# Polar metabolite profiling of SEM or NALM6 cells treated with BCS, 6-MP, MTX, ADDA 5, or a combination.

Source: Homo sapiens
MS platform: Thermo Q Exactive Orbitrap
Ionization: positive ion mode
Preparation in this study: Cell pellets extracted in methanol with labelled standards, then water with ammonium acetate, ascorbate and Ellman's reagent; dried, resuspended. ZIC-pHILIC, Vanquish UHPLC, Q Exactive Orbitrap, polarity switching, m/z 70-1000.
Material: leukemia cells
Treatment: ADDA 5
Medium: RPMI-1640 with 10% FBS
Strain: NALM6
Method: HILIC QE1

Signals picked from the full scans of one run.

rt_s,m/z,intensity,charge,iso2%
149,811.664,1.8e5,-,-
149,412.389,1.7e5,-,-
149,507.259,1.5e5,-,-
149,775.638,1.5e5,-,-
149,314.341,1.4e5,-,-
149,87.055,1.4e5,-,-
149,798.597,1.3e5,-,-
149,180.044,1.3e5,-,-
149,787.664,1.3e5,-,-
151,324.064,2.0e5,-,-
151,548.228,1.6e5,-,-
151,793.555,1.3e5,-,-
151,815.631,1.2e5,-,-
151,197.103,1.2e5,-,-
151,174.127,1.1e5,-,-
153,427.958,5.4e5,-,-
153,139.086,2.0e5,-,-
153,325.012,2.0e5,-,-
153,234.148,1.9e5,-,-
153,152.070,1.8e5,-,-
153,168.078,1.8e5,-,-
153,388.057,1.8e5,-,-
153,377.095,1.7e5,-,-
153,443.932,1.7e5,-,-
153,298.127,1.5e5,-,-
153,269.076,1.2e5,-,-
154,160.075,6.1e5,-,-
154,444.379,4.2e5,-,-
154,340.113,2.7e5,-,-
154,396.085,2.4e5,-,-
154,521.990,2.1e5,-,-
154,147.091,2.1e5,-,-
154,301.089,1.9e5,-,-
154,190.097,1.9e5,-,-
154,182.092,1.7e5,-,-
154,103.131,1.2e5,-,-
154,172.096,1.2e5,-,-
154,215.139,1.1e5,-,-
154,547.058,1.0e5,-,-
156,168.065,6.5e5,-,-
